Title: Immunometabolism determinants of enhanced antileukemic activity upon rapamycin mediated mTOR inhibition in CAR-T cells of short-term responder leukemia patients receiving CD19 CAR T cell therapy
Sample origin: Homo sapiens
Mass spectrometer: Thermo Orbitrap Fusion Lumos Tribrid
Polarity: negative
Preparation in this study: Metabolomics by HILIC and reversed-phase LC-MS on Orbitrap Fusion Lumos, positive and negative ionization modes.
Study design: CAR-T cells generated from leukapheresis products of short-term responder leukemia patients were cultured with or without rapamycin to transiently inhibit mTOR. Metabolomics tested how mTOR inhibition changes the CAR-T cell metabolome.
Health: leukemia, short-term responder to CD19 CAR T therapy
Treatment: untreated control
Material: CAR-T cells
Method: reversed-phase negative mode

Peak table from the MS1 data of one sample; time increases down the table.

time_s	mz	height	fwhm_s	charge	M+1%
103	289.9264	1.4e5	4	-	-
103	258.9495	1.3e5	4	-	-
103	180.9175	1.2e5	5	-	-
103	320.9499	1.2e5	4	-	-
103	299.9553	1.2e5	4	-	-
103	203.0142	1.2e5	4	-	-
103	313.0521	1.1e5	4	-	-
103	486.9243	1.1e5	3	-	-
103	420.9169	1.1e5	4	-	-
103	307.0350	1.0e5	4	-	-
103	236.9713	9.2e4	4	-	-
103	388.8409	9.1e4	4	-	-
103	464.9429	9.1e4	2	-	-
103	541.1315	8.7e4	2	-	-
103	320.9973	8.2e4	4	-	-
103	504.9942	8.0e4	3	-	-
103	258.9967	7.9e4	4	-	-
103	179.9284	7.7e4	5	-	-
103	242.9789	7.4e4	4	-	-
103	455.9955	7.3e4	3	-	-
103	118.9328	7.1e4	30	-	-
103	247.0310	7.0e4	4	-	-
103	159.8602	6.1e5	6	-	-
103	127.8703	5.3e5	25	-	-
103	217.8834	3.1e5	5	-	-
103	259.8162	3.0e5	11	-	-
103	180.9210	1.6e5	5	1	19
103	275.8894	1.5e5	5	-	-
103	273.9005	1.5e5	5	-	-
103	169.8995	1.4e5	5	-	-
103	129.0194	1.4e5	6	-	-
103	144.9595	1.3e5	5	-	-
103	217.0121	1.1e5	4	-	-
103	161.8572	9.8e4	6	-	-
103	269.9414	9.5e4	4	-	-
103	171.8966	9.5e4	5	-	-
103	189.9572	8.8e4	5	-	-
103	420.0099	7.8e4	5	-	-
103	357.9138	7.5e4	4	-	-
103	232.9139	7.1e4	5	-	-
103	342.9319	6.9e4	4	-	-
104	147.0300	5.6e5	5	-	-
104	196.9571	1.9e5	6	-	-
104	169.8342	1.2e5	9	-	-
104	190.9498	1.1e5	6	-	-
104	114.0276	4.4e5	2	-	-
105	359.9702	6.9e5	4	1	12
105	337.9883	6.3e5	4	1	11
105	329.0406	1.9e5	3	-	-
105	328.9934	1.7e5	4	-	-
105	535.1388	1.7e5	4	-	-
105	417.9292	1.3e5	3	-	-
105	504.2093	1.1e5	3	-	-
105	426.8769	9.4e4	2	-	-
106	307.0588	4.8e5	4	1	11
106	137.0357	1.1e5	5	-	-
106	558.1030	1.0e5	5	-	-
106	436.9079	1.0e5	5	-	-
106	564.0902	9.5e4	5	-	-
106	580.0853	8.1e4	5	-	-
106	427.9578	7.3e4	5	-	-
106	336.9860	3.2e5	7	-	-
106	542.1082	9.2e4	6	-	-
106	543.0921	8.1e4	5	-	-
107	315.0041	6.0e5	7	1	8
107	345.9335	5.8e5	7	1	8
107	349.9888	4.3e5	4	1	18
107	247.9565	2.4e5	5	2	24
107	393.8872	2.1e5	7	-	-
107	585.9495	1.6e5	5	1	23
107	292.9559	1.4e5	7	-	-
107	281.9378	1.4e5	7	-	-
107	468.9988	1.4e5	5	-	-
107	414.9295	1.3e5	5	-	-
107	356.9448	1.3e5	8	-	-
107	151.9636	1.2e5	7	-	-
107	286.9408	1.2e5	7	-	-
107	565.9157	1.1e5	5	1	32
107	284.9410	9.7e4	7	-	-
107	295.9664	8.8e4	7	-	-
107	204.9744	7.8e4	6	-	-
107	706.0065	7.5e4	5	-	-
107	555.0193	7.2e4	4	-	-
107	211.9483	7.0e4	6	-	-
107	319.9100	6.2e5	5	1	9
107	217.0268	6.0e5	6	1	7
107	316.9522	5.9e5	7	1	13
107	203.9665	4.5e5	7	-	-
107	112.0152	4.5e5	5	-	-
107	274.9855	4.4e5	8	-	-
107	177.0344	4.0e5	5	-	-
107	263.0323	3.9e5	6	-	-
107	249.9721	3.7e5	7	-	-
107	153.8687	3.2e5	7	-	-
107	291.9667	3.2e5	7	-	-
107	496.9202	3.1e5	5	-	-
107	457.0433	2.9e5	5	1	14
107	563.9673	2.8e5	5	1	25
107	122.8942	2.8e5	11	-	-
107	435.0142	2.6e5	5	1	22
